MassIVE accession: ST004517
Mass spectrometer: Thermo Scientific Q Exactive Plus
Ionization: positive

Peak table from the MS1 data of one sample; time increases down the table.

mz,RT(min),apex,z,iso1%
762.3518,12.40,8.6e5,2,74
680.8113,12.40,6.5e5,2,80
658.7971,12.40,5.4e5,-,-
636.7851,12.40,5.2e5,-,-
650.2860,12.40,4.9e5,2,85
628.2708,12.40,4.4e5,-,-
470.3832,12.41,2.0e6,1,33
623.2850,12.41,2.0e6,2,69
417.3357,12.41,1.8e6,1,27
696.3135,12.41,8.5e5,2,71
718.3265,12.41,8.1e5,2,97
382.2430,12.41,7.1e5,-,-
674.3010,12.41,6.3e5,2,87
1140.4832,12.41,5.0e5,-,-
498.3264,12.41,4.9e5,-,-
614.7724,12.41,4.6e5,-,-
639.1699,12.42,1.4e6,-,-
453.3356,12.42,1.4e6,-,-
601.2722,12.42,1.1e6,2,66
1008.4056,12.42,9.9e5,1,57
579.2591,12.42,9.6e5,2,63
1052.4317,12.42,8.6e5,1,50
621.1590,12.42,7.4e5,-,-
1096.4572,12.42,5.8e5,-,-
630.2750,12.42,5.5e5,2,67
652.7897,12.42,4.8e5,-,-
700.2230,12.42,4.4e5,-,-
656.1964,12.43,1.5e6,1,39
876.3272,12.43,1.4e6,1,42
832.3007,12.43,1.2e6,1,39
920.3532,12.43,1.2e6,1,47
788.2748,12.43,1.1e6,1,43
964.3792,12.43,1.0e6,1,49
557.2461,12.43,9.4e5,-,-
410.2380,12.43,7.2e5,-,-
258.2791,12.43,6.7e5,-,-
661.1518,12.43,6.4e5,-,-
744.2487,12.43,6.1e5,-,-
749.2039,12.43,5.5e5,-,-
513.2197,12.43,4.6e5,-,-
793.2300,12.43,4.4e5,-,-
346.3313,12.43,4.3e5,-,-
272.2946,12.46,9.8e5,-,-
258.1340,12.46,7.0e5,-,-
131.9741,12.46,5.0e5,-,-
341.2585,12.47,8.2e5,-,-
453.3567,12.47,7.0e5,-,-
199.1690,12.47,6.9e5,-,-
181.1585,12.47,5.2e5,-,-
437.1929,12.49,2.7e6,1,28
460.2688,12.49,5.0e5,-,-
484.3473,12.50,2.7e6,1,24
467.3209,12.50,7.2e5,-,-
330.2459,12.51,6.8e5,-,-
387.1798,12.51,4.3e5,-,-
318.3000,12.53,3.2e6,1,18
396.2588,12.53,2.5e6,1,24
556.4047,12.53,1.1e6,1,32
389.2681,12.53,4.7e5,-,-
256.2633,12.54,6.7e5,-,-
237.2323,12.54,4.9e5,-,-
286.3101,12.55,3.0e6,1,19
327.0077,12.55,2.7e6,1,11
331.0017,12.55,7.7e5,-,-
503.3359,12.55,5.5e5,1,35
346.3312,12.57,2.7e6,1,19
431.3148,12.57,1.2e6,-,-
484.3627,12.57,1.1e6,-,-
603.4180,12.57,4.8e5,2,55
255.1953,12.58,8.6e5,-,-
468.3156,12.58,7.1e5,1,32
419.3515,12.58,6.3e5,-,-
390.3572,12.58,6.2e5,-,-
401.3402,12.58,5.8e5,1,30
581.4049,12.58,5.7e5,2,55
515.3651,12.59,8.3e5,2,51
371.3263,12.59,7.8e5,-,-
537.3782,12.59,6.2e5,2,61
559.3917,12.59,5.2e5,2,82
493.3522,12.60,8.9e5,2,38
471.3393,12.60,7.8e5,2,54
376.2588,12.62,2.1e6,1,20
417.3355,12.62,1.9e6,1,30
449.3262,12.62,8.3e5,2,56
329.2140,12.62,7.7e5,-,-
316.2843,12.62,7.5e5,-,-
399.3251,12.62,6.6e5,-,-
427.3141,12.62,6.0e5,2,45
360.3103,12.63,2.8e6,-,-
488.2449,12.63,9.2e5,-,-
704.5140,12.63,5.1e5,1,44
475.3408,12.63,4.6e5,-,-
748.5398,12.63,4.5e5,-,-
294.2788,12.64,7.3e5,-,-
376.3051,12.66,1.9e6,-,-
299.2690,12.66,8.1e5,-,-
286.2737,12.66,5.2e5,-,-
108.5173,12.67,6.2e5,-,-
660.4880,12.67,5.6e5,1,35
490.1697,12.68,2.6e6,-,-
473.1433,12.68,1.6e6,1,26
634.3779,12.68,4.6e5,-,-
408.3102,12.70,2.6e6,-,-
282.2788,12.70,2.0e6,-,-
264.1316,12.70,1.6e6,-,-
599.4353,12.70,1.4e6,1,47
255.1264,12.70,9.7e5,-,-
355.2626,12.70,9.5e5,-,-
630.4411,12.70,9.0e5,-,-
482.3314,12.70,7.7e5,1,26
272.2944,12.70,7.7e5,-,-
111.9681,12.70,7.1e5,-,-
113.0165,12.70,4.7e5,-,-
373.2732,12.71,3.1e6,1,25
714.4920,12.71,1.4e6,-,-
621.4172,12.71,1.3e6,1,26
588.3941,12.71,4.9e5,-,-
397.2002,12.72,3.2e6,1,24
429.1171,12.72,3.0e6,1,26
649.2719,12.72,2.7e6,-,-
94.0477,12.72,2.4e6,-,-
295.1172,12.72,2.3e6,-,-
446.1436,12.72,2.3e6,1,25
460.2685,12.72,2.2e6,1,30
107.0853,12.72,2.0e6,-,-
165.0755,12.72,2.0e6,-,-
91.0540,12.72,1.9e6,-,-
458.2531,12.72,1.6e6,-,-
515.1350,12.72,1.6e6,1,28
244.0742,12.72,1.4e6,-,-
511.3466,12.72,1.3e6,1,30
94.1592,12.72,1.2e6,-,-
453.1666,12.72,1.0e6,1,26
133.0647,12.72,9.6e5,-,-
94.0459,12.72,9.5e5,-,-
449.1240,12.72,9.2e5,-,-
97.4248,12.72,8.4e5,-,-
321.2056,12.72,7.4e5,-,-
94.5982,12.72,7.3e5,-,-
446.2527,12.72,7.1e5,-,-
165.0907,12.72,7.0e5,-,-
544.3682,12.72,6.3e5,-,-
533.3281,12.72,6.2e5,-,-
256.2268,12.72,6.1e5,-,-
522.3550,12.72,6.1e5,-,-
542.3525,12.72,6.0e5,-,-
105.0697,12.72,5.9e5,-,-
858.3752,12.72,5.8e5,2,77
277.0955,12.72,5.6e5,-,-
236.0689,12.72,5.5e5,-,-
917.4227,12.72,5.5e5,2,109
257.5799,12.72,5.2e5,-,-
94.1575,12.72,5.2e5,-,-
103.8010,12.72,5.0e5,-,-
865.3016,12.72,4.6e5,-,-
895.4088,12.72,4.5e5,-,-
939.4366,12.72,4.3e5,2,110
258.2789,12.74,1.9e6,-,-
84.0809,12.74,1.8e6,-,-
264.5873,12.74,1.5e6,-,-
279.2315,12.74,1.1e6,-,-
276.0953,12.74,1.1e6,-,-
262.5352,12.74,1.0e6,-,-
556.3681,12.74,8.1e5,-,-
335.0571,12.74,7.8e5,-,-
256.5819,12.74,7.2e5,-,-
873.3973,12.74,6.9e5,2,59
283.0486,12.74,6.4e5,-,-
329.2139,12.74,6.1e5,-,-
500.3425,12.74,5.5e5,2,56
92.0368,12.75,2.1e6,-,-
297.2421,12.75,1.3e6,-,-
315.2525,12.75,1.2e6,-,-
119.0829,12.75,1.1e6,-,-
829.3709,12.75,8.7e5,2,70
851.8848,12.75,6.5e5,-,-
456.3163,12.75,6.1e5,2,63
478.3290,12.75,5.2e5,-,-
107.5172,12.75,4.8e5,-,-
357.2784,12.76,1.3e6,-,-
401.3410,12.76,7.9e5,-,-
807.3582,12.76,5.9e5,2,81
528.2947,12.76,4.4e5,1,47
417.3357,12.77,1.5e6,1,35
440.2849,12.77,1.4e6,1,26
468.2796,12.77,8.8e5,-,-
785.3446,12.77,6.0e5,2,68
399.3251,12.77,6.0e5,-,-
674.4679,12.77,5.2e5,-,-
99.0121,12.77,5.1e5,-,-
107.0853,12.77,4.8e5,-,-
389.2680,12.79,1.2e6,-,-
156.9906,12.79,6.5e5,-,-
763.3315,12.79,5.7e5,2,85
741.3184,12.79,5.6e5,2,86
760.1856,12.79,5.5e5,-,-
654.4520,12.79,4.5e5,2,63
187.1262,12.80,7.8e5,-,-
152.9947,12.80,5.9e5,-,-
632.4387,12.80,5.5e5,2,59
409.3418,12.80,5.4e5,-,-
332.3155,12.80,5.3e5,-,-
719.3061,12.80,4.8e5,2,69
163.9904,12.81,1.5e6,-,-
286.3101,12.81,1.0e6,1,20
716.5082,12.81,9.4e5,1,56
97.9686,12.81,7.7e5,-,-
610.4260,12.81,5.1e5,2,73
586.4146,12.81,4.4e5,1,28
99.5121,12.82,2.9e6,-,-
97.5142,12.82,1.6e6,-,-
373.2732,12.82,1.6e6,1,24
566.3995,12.82,6.2e5,2,85
588.4125,12.82,5.9e5,2,75
130.5215,12.82,4.5e5,-,-
112.0178,12.84,3.0e6,-,-
110.5216,12.84,2.3e6,-,-
200.9954,12.84,1.0e6,-,-
223.9882,12.84,8.3e5,-,-
90.5067,12.84,6.3e5,-,-
329.2140,12.84,6.2e5,-,-
120.0253,12.84,4.8e5,-,-
804.2114,12.84,4.8e5,-,-
542.3886,12.85,3.2e6,1,30
851.3958,12.85,1.5e6,1,56
846.4400,12.85,1.4e6,1,50
614.4463,12.85,1.2e6,1,37
100.5098,12.85,1.1e6,-,-
98.0135,12.85,1.0e6,-,-
522.3730,12.85,9.8e5,2,50
141.9832,12.85,8.0e5,-,-
525.3621,12.85,6.2e5,-,-
299.1486,12.85,5.8e5,-,-
99.0135,12.86,1.7e6,-,-
500.3599,12.86,8.5e5,2,53
115.9639,12.86,8.3e5,-,-
111.5217,12.86,6.7e5,-,-
604.3803,12.86,4.3e5,2,42
454.3002,12.88,3.0e6,1,25
109.0222,12.88,1.7e6,-,-
478.3469,12.88,9.9e5,2,50
141.9584,12.89,2.2e6,-,-
456.3339,12.89,8.9e5,2,46
440.2761,12.89,8.8e5,1,22
434.3209,12.89,7.3e5,2,43
244.2268,12.90,3.4e6,1,14
415.3198,12.90,1.0e6,1,28
159.9690,12.90,8.3e5,-,-
526.3571,12.92,7.3e5,1,32
227.2003,12.93,2.4e6,-,-
328.3204,12.93,9.5e5,1,24
595.4016,12.93,5.0e5,2,46
138.9951,12.94,9.8e5,-,-
184.9853,12.94,9.1e5,-,-
256.2996,12.94,8.1e5,-,-
277.1795,12.94,5.7e5,-,-
573.3880,12.94,5.1e5,2,55
295.1900,12.94,4.6e5,-,-
385.3418,12.95,2.3e6,1,24
193.1747,12.95,1.1e6,-,-
329.2140,12.95,5.7e5,-,-
718.5298,12.95,4.7e5,1,41
316.3207,12.97,1.7e6,1,19
272.2945,12.97,6.5e5,1,19
529.3629,12.97,5.0e5,2,67
609.1594,12.98,3.1e6,1,34
631.1414,12.98,3.0e6,1,37
330.3364,12.98,2.8e6,1,21
352.5565,12.98,8.1e5,-,-
688.4829,12.98,7.5e5,-,-
374.3625,12.98,5.7e5,-,-
507.3501,12.98,5.7e5,2,46
328.3572,12.98,4.4e5,-,-
375.2889,12.99,1.0e6,-,-
213.1483,12.99,9.4e5,-,-
485.3370,12.99,5.8e5,2,51
488.2451,12.99,5.8e5,-,-
600.3943,12.99,5.5e5,1,31
205.0170,13.01,1.3e6,-,-
585.5078,13.01,1.1e6,2,79
657.4774,13.01,9.5e5,1,41
540.3731,13.01,7.4e5,1,23
1170.0091,13.01,7.2e5,1,80
382.0870,13.01,5.9e5,-,-
679.4592,13.01,5.7e5,1,32
576.5025,13.01,5.5e5,-,-
463.3239,13.01,4.3e5,2,58
401.3409,13.02,3.1e6,1,30
139.9877,13.02,2.2e6,-,-
383.3303,13.02,1.7e6,1,27
569.3887,13.02,7.7e5,1,39
110.5216,13.03,1.9e6,-,-
416.3548,13.03,1.2e6,-,-
109.5215,13.03,8.9e5,-,-
526.3212,13.03,8.4e5,1,28
639.4469,13.03,5.6e5,2,72
1083.9358,13.05,2.9e6,1,74
542.4712,13.05,1.4e6,-,-
1105.9179,13.05,1.4e6,1,65
533.4661,13.05,1.2e6,2,73
524.4607,13.05,7.5e5,-,-
515.4556,13.05,7.3e5,-,-
617.4338,13.05,5.6e5,2,68
452.4190,13.05,5.2e5,-,-
498.3264,13.06,1.9e6,1,28
997.8625,13.09,3.2e6,1,62
411.3576,13.09,2.4e6,1,30
1019.8445,13.09,1.4e6,1,56
299.2578,13.09,1.3e6,-,-
356.3519,13.09,1.3e6,1,23
520.3391,13.09,1.1e6,1,41
281.2474,13.09,1.0e6,-,-
595.4207,13.09,7.8e5,2,64
305.2321,13.09,5.1e5,-,-
317.2682,13.09,5.1e5,-,-
542.3886,13.09,4.7e5,-,-
435.3100,13.09,4.4e5,-,-
87.2867,13.10,3.6e6,-,-
839.5100,13.10,3.3e6,1,52
415.2808,13.10,3.1e6,1,25
488.2450,13.10,2.9e6,1,24
366.2848,13.10,2.3e6,-,-
87.3982,13.10,1.9e6,-,-
454.3366,13.10,1.4e6,-,-
87.2852,13.10,1.4e6,-,-
573.4075,13.10,1.1e6,2,47
551.3940,13.10,1.1e6,2,53
529.2716,13.10,9.8e5,1,39
616.4059,13.10,8.9e5,-,-
247.1291,13.10,8.8e5,2,28
498.3629,13.10,8.8e5,-,-
322.2587,13.10,8.0e5,-,-
767.5800,13.10,7.6e5,-,-
105.0697,13.10,7.5e5,-,-
328.3206,13.10,7.2e5,-,-
195.1377,13.10,7.0e5,-,-
91.0541,13.10,6.4e5,-,-
243.2106,13.10,6.2e5,-,-
199.1689,13.10,6.1e5,-,-
215.1793,13.10,5.9e5,-,-
614.4103,13.10,5.5e5,1,43
95.0854,13.10,5.5e5,-,-
135.1165,13.10,5.0e5,-,-
119.0852,13.10,4.6e5,-,-
229.1947,13.10,4.6e5,-,-
321.2570,13.10,4.5e5,-,-
189.1634,13.10,4.5e5,-,-
684.4153,13.10,4.4e5,-,-
783.5758,13.11,2.0e6,-,-
529.3811,13.11,1.3e6,2,64
452.3366,13.11,1.2e6,1,32
171.1490,13.11,1.1e6,-,-
413.2657,13.11,9.9e5,-,-
805.5578,13.11,6.8e5,-,-
398.3044,13.11,5.8e5,-,-
644.4570,13.11,4.9e5,1,43
520.8683,13.11,4.5e5,2,41
355.2629,13.13,1.4e6,1,24
506.4041,13.13,6.5e5,-,-
400.3413,13.13,5.3e5,-,-
507.3680,13.14,1.1e6,2,62
485.3549,13.14,1.1e6,2,53
394.2770,13.15,3.2e6,1,28
600.4307,13.15,2.6e6,1,33
417.2953,13.15,2.0e6,1,24
399.3576,13.15,7.6e5,-,-
242.2840,13.15,5.5e5,-,-
583.4040,13.15,4.3e5,-,-
512.3418,13.16,3.4e6,1,27
112.0178,13.16,2.8e6,-,-
672.4881,13.16,1.1e6,1,40
463.3418,13.16,1.0e6,2,45
207.0173,13.16,5.3e5,-,-
144.9820,13.18,3.2e6,-,-
325.2369,13.18,1.2e6,-,-
286.3101,13.18,1.1e6,1,17
584.3994,13.18,9.2e5,1,34
441.3286,13.18,8.0e5,2,42
750.4640,13.18,4.4e5,-,-
432.8156,13.18,4.3e5,2,36
332.3308,13.19,1.2e6,1,22
328.3206,13.19,5.8e5,-,-
580.3966,13.19,4.7e5,2,77
383.3303,13.20,3.6e6,1,28
401.3409,13.20,2.2e6,1,29
311.1673,13.20,1.1e6,-,-
558.3840,13.20,5.0e5,2,59
330.3363,13.22,1.0e6,1,23
536.3707,13.22,6.4e5,2,69
468.3677,13.23,1.7e6,1,30
721.6330,13.23,1.7e6,1,48
316.3208,13.23,1.6e6,1,25
239.6644,13.23,1.2e6,2,38
415.3202,13.23,1.1e6,1,29
613.5698,13.23,9.8e5,-,-
478.3211,13.23,9.3e5,1,37
82.1816,13.23,6.3e5,-,-
514.3579,13.23,6.1e5,2,50
703.6226,13.23,4.3e5,-,-
746.5245,13.24,5.9e5,1,40
